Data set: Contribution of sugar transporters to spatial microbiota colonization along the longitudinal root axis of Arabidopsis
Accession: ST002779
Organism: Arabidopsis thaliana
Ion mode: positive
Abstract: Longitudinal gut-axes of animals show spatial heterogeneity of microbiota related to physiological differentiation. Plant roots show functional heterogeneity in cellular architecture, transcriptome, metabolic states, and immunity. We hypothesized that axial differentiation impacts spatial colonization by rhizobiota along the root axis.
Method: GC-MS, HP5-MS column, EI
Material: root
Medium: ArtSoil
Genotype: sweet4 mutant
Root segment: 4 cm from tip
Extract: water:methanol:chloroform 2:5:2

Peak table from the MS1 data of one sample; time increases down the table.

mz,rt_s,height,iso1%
142.0,622,4.6e3,-
129.0,623,2.9e3,-
70.0,623,3.1e3,-
101.0,623,1.8e3,-
201.0,624,1.9e3,-
257.1,626,3.7e3,-
142.0,627,3.7e3,-
258.1,628,2.5e3,28
156.0,629,2.3e3,-
229.1,631,7.2e3,25
117.0,631,6.0e3,-
129.0,631,2.6e3,-
83.0,631,1.7e3,-
243.0,632,3.6e3,29
218.1,632,2.7e3,24
142.0,632,3.6e3,-
115.0,634,2.5e3,-
224.1,634,1.0e4,17
82.0,634,2.0e3,-
283.1,634,5.8e3,31
337.1,634,3.6e3,28
352.1,634,2.3e3,28
129.1,634,6.5e3,-
157.0,635,6.2e3,12
111.0,635,2.1e3,-
252.0,636,4.4e3,-
209.0,636,2.8e3,26
98.0,636,2.4e3,-
253.0,636,1.7e3,-
128.0,636,2.7e3,-
243.0,636,1.7e3,-
218.1,637,2.6e3,-
174.1,637,1.8e3,-
146.1,637,8.4e3,-
187.1,637,7.7e3,-
171.0,637,3.8e3,-
332.1,637,1.8e3,35
188.0,638,2.0e3,-
350.1,638,6.4e3,31
142.0,639,2.3e3,-
144.0,639,1.8e3,-
197.0,640,3.0e3,16
141.0,642,1.9e3,-
255.1,643,6.5e3,27
70.1,643,5.7e3,-
299.1,643,4.7e3,25
225.0,643,2.0e3,23
270.0,643,1.7e3,-
211.0,644,4.7e3,18
269.0,644,3.8e3,-
139.0,646,4.0e3,19
229.1,646,3.0e3,-
179.0,647,1.4e4,18
253.0,647,5.8e3,19
136.0,647,4.5e3,-
193.0,647,2.0e3,-
243.0,647,2.9e3,25
227.0,647,2.7e3,23
225.0,647,2.6e3,-
142.0,649,5.4e3,-
206.0,649,4.7e3,-
283.1,649,2.7e3,32
352.1,649,1.8e3,37
337.1,649,2.4e3,24
100.0,650,3.4e3,-
243.0,650,4.9e3,21
505.1,653,2.9e3,36
327.0,653,1.2e4,-
415.0,653,1.0e4,42
503.1,653,7.2e3,48
327.9,653,4.6e3,-
328.9,653,3.2e3,21
341.0,654,7.5e3,36
324.9,654,1.9e3,36
399.0,654,4.3e3,-
400.0,654,2.1e3,-
271.0,654,7.3e3,23
98.0,654,3.0e3,-
200.0,655,1.7e3,-
71.1,655,4.1e3,-
72.1,655,1.0e4,-
143.0,655,7.7e3,-
135.0,655,4.2e3,-
116.0,655,3.8e3,-
85.1,655,3.0e3,-
320.0,655,2.6e3,-
118.0,655,2.6e3,-
309.1,655,2.4e3,23
151.0,655,2.0e3,-
217.1,655,1.6e4,20
265.1,655,1.5e4,27
117.0,655,1.5e4,-
171.0,655,1.3e4,16
263.1,655,1.2e4,29
306.1,655,8.3e3,-
221.1,655,7.4e3,-
308.1,655,5.9e3,-
305.1,655,4.6e3,-
203.0,655,3.6e3,-
115.0,655,3.0e3,-
99.0,655,2.9e3,-
61.0,655,2.4e3,-
145.0,655,1.9e3,-
319.1,656,7.1e3,-
119.0,656,2.7e3,-
222.0,656,2.2e3,-
204.0,656,2.2e3,-
163.0,656,2.0e3,-
205.0,656,1.8e3,-
155.0,656,2.0e3,-
157.0,656,1.9e3,-
84.0,657,2.7e3,-
209.0,657,2.3e3,-
129.0,657,4.7e3,-
243.1,658,4.1e3,-
97.1,659,5.3e3,-
123.0,659,2.3e3,-
109.0,659,2.0e3,-
99.1,660,4.1e3,-
200.0,661,1.8e3,-
174.1,661,1.4e4,20
86.0,661,3.1e3,-
102.0,661,2.5e3,-
161.1,661,9.4e3,16
103.0,661,9.3e3,-
88.0,661,4.3e3,-
88.9,661,2.1e3,-
83.0,661,1.7e3,-
128.0,662,1.3e4,-
101.0,662,8.4e3,-
146.0,662,3.2e3,-
142.0,662,2.4e3,-
145.0,662,2.3e3,-
201.0,662,3.4e3,22
111.0,662,3.1e3,-
129.0,662,3.7e3,-
143.0,662,2.6e3,-
141.0,662,2.2e3,-
227.1,663,1.8e3,-
221.0,663,3.8e3,26
341.0,664,2.0e3,36
229.1,666,1.2e4,20
109.1,666,1.2e4,-
72.1,666,9.2e3,-
121.1,666,6.0e3,11
87.1,666,5.0e3,-
71.1,666,4.9e3,-
137.1,666,2.9e3,-
82.1,666,2.4e3,-
123.0,666,1.8e3,-
129.0,667,1.5e4,-
96.1,667,8.8e3,-
113.1,667,7.6e3,-
132.0,667,7.5e3,-
214.1,667,6.8e3,-
201.1,667,6.7e3,18
173.1,667,6.5e3,-
95.0,667,6.3e3,-
70.0,667,5.4e3,-
116.0,667,4.7e3,-
115.0,667,3.8e3,-
61.0,667,3.7e3,-
67.0,667,3.3e3,-
128.0,667,3.1e3,-
101.0,667,3.0e3,-
172.0,667,2.7e3,-
93.0,667,2.7e3,-
171.0,667,2.5e3,-
89.0,667,2.2e3,-
185.0,667,3.5e3,-
81.0,667,3.0e3,-
227.1,667,1.9e3,-
228.1,667,1.8e3,-
208.0,667,3.1e3,-
191.1,668,3.1e3,-
174.1,669,1.3e4,21
142.1,669,3.9e3,-
268.0,669,1.9e3,-
267.1,670,3.8e3,-
349.1,670,3.2e3,19
369.1,670,2.5e3,32
217.1,670,5.1e3,-
205.1,670,3.2e3,-
221.0,671,3.0e3,26
128.1,673,1.3e4,-
129.0,674,4.8e3,-
250.1,674,2.2e3,29
293.1,674,3.8e3,-
317.1,674,2.9e3,25
348.1,674,2.5e3,-
208.0,674,2.1e3,-
223.0,674,1.8e3,-
116.0,674,3.6e3,-
163.1,675,9.4e3,20
70.0,675,9.1e3,-
142.0,675,9.0e3,-
132.0,675,7.9e3,-
115.0,675,6.7e3,-
244.1,675,5.9e3,-
143.0,675,4.6e3,-
221.1,675,4.6e3,-
160.0,675,4.2e3,-
205.1,675,4.1e3,-
135.0,675,4.0e3,-
246.0,675,2.4e3,-
173.1,675,2.2e3,-
206.0,675,1.7e3,-
72.1,675,1.2e4,-
334.1,675,1.1e4,29
292.1,675,1.1e4,-
172.1,675,7.2e3,-
349.2,675,6.2e3,39
245.0,675,6.0e3,-
191.0,675,3.6e3,20
98.0,675,3.2e3,-
144.0,675,3.1e3,-
150.0,675,3.0e3,-
173.0,675,2.4e3,-
294.1,675,1.9e3,-
262.0,675,1.8e3,-
104.0,675,1.8e3,-
161.0,675,1.8e3,-
99.0,675,3.1e3,-
273.1,676,3.9e3,-
154.0,676,5.1e3,-
86.0,676,4.8e3,-
228.1,676,4.2e3,-
141.0,676,2.9e3,-
229.1,676,1.9e3,-
121.6,676,1.2e4,-
140.0,676,9.8e3,-
214.1,676,5.8e3,-
93.8,676,3.4e3,-
215.0,676,1.7e3,-
85.1,676,3.8e3,-
112.0,676,3.7e3,-
67.0,676,3.5e3,-
83.0,676,3.4e3,-
97.0,676,3.1e3,-
61.0,676,8.4e3,-
171.1,676,4.2e3,-
113.0,676,2.7e3,-
80.0,676,2.5e3,-
237.0,676,2.0e3,-
81.0,676,1.9e3,-
124.0,676,1.8e3,-
96.1,677,8.0e3,-
82.0,677,3.3e3,-
254.1,677,4.6e3,-
240.1,677,4.6e3,24
170.0,677,2.7e3,-
186.0,677,5.9e3,18
255.1,677,2.2e3,-
276.1,677,4.5e3,30
224.0,677,1.8e3,-
297.1,677,2.4e3,26
232.1,679,6.7e3,-
221.0,679,2.6e3,-
100.0,679,1.5e4,-
143.0,679,1.5e4,-
133.0,679,1.1e4,-
144.2,679,5.8e3,-
102.0,679,2.8e3,-
219.0,679,2.4e3,-
112.0,679,1.9e3,-
200.1,679,1.7e3,-
216.1,680,1.6e4,24
172.1,680,1.2e4,-
142.1,680,1.2e4,-
146.1,680,7.3e3,-
214.1,680,5.1e3,-
114.0,680,4.4e3,-
101.0,680,3.9e3,-
87.0,680,3.8e3,-
68.0,680,3.3e3,-
88.0,680,1.8e3,-
99.0,680,2.7e3,-
204.0,680,1.9e3,-
258.1,681,1.8e3,-
299.0,682,3.2e3,24
144.1,682,4.9e3,-
145.0,683,2.3e3,-
109.1,683,8.8e3,-
216.1,683,7.8e3,-
215.1,683,5.0e3,-
95.0,683,4.0e3,-
116.0,683,3.4e3,-
119.0,683,3.0e3,-
211.0,683,2.0e3,-
121.0,683,2.0e3,-
252.0,683,1.9e3,-
228.1,683,1.8e3,-
231.1,683,1.6e4,24
213.1,683,1.4e4,20
111.1,683,1.3e4,16
115.1,683,1.2e4,-
139.1,683,1.1e4,16
143.0,683,1.0e4,-
132.0,683,7.6e3,-
96.1,683,4.3e3,-
201.1,683,3.5e3,-
85.0,683,3.5e3,-
217.1,683,4.8e3,-
257.1,683,2.2e3,-
81.0,683,2.0e3,-
100.0,684,5.6e3,-
171.1,684,1.1e4,-
199.0,684,3.4e3,-
172.0,684,2.6e3,-
329.1,684,3.1e3,32
66.0,685,1.3e4,-
221.0,687,3.0e3,-
278.2,688,8.7e3,26
67.0,688,2.2e3,-
120.0,688,3.4e3,-
243.1,688,2.7e3,-
245.0,689,1.9e3,-
211.0,690,1.8e3,-
327.1,690,2.1e3,-
342.2,691,1.1e4,32
66.9,692,2.4e3,-
221.0,692,1.8e3,-
447.1,692,3.3e3,37
292.1,692,8.3e3,31
217.0,692,4.1e3,-
220.1,692,4.0e3,-
205.0,692,4.7e3,-
83.1,692,4.6e3,-
231.1,692,2.6e3,-
191.0,693,3.5e3,-
66.9,693,2.3e3,-
232.0,694,2.8e3,-
66.9,695,2.5e3,-
175.0,696,1.9e3,-
100.0,696,4.1e3,-
243.2,696,4.9e3,25
281.0,697,3.2e3,28
296.1,697,2.4e3,-
356.0,697,1.8e3,-
207.0,697,9.1e3,23
295.1,697,6.9e3,-
341.0,697,5.3e3,34
355.0,697,4.4e3,-
267.0,697,2.4e3,-
324.9,697,1.8e3,-
219.1,698,7.1e3,-
187.0,699,1.8e3,-
215.1,699,2.0e3,-
83.1,699,4.1e3,-
159.0,699,2.4e3,-
66.9,700,2.5e3,-
243.0,701,2.0e3,-
217.1,701,1.3e4,24
244.0,701,2.6e3,-
292.1,701,4.2e3,32
220.0,701,2.8e3,-
205.1,702,2.8e3,-
204.0,702,3.9e3,-
66.9,703,2.5e3,-
383.2,704,4.7e3,26
169.1,704,5.3e3,-
201.1,704,2.3e3,-
83.0,704,3.1e3,-
198.0,705,3.8e3,-
129.0,705,7.8e3,-
100.0,705,7.7e3,-
257.1,705,6.5e3,25
155.1,705,4.7e3,-
288.0,705,2.1e3,-
247.1,705,1.8e3,28
304.1,705,1.7e3,27
156.0,705,4.2e3,-
114.0,705,4.1e3,-
128.0,705,3.2e3,-
186.0,706,1.9e3,-
185.0,706,2.5e3,-
66.9,707,2.6e3,-
243.0,707,3.0e3,-
244.1,707,2.3e3,-
184.0,707,1.1e4,-
110.0,707,7.4e3,-
70.1,707,7.1e3,-
224.1,707,3.9e3,-
299.0,708,1.5e4,25
118.0,708,4.4e3,-
65.0,708,1.9e3,-
84.1,708,9.5e3,-
115.0,708,7.0e3,-
116.0,708,5.6e3,-
104.0,708,4.0e3,-
315.1,708,3.9e3,28
314.1,708,2.3e3,-
91.0,708,8.4e3,-
132.0,708,8.3e3,-
105.1,708,7.6e3,-
102.0,708,5.4e3,-
250.1,708,7.6e3,25
144.0,708,2.0e3,-
159.0,708,1.9e3,-
83.0,709,2.5e3,-
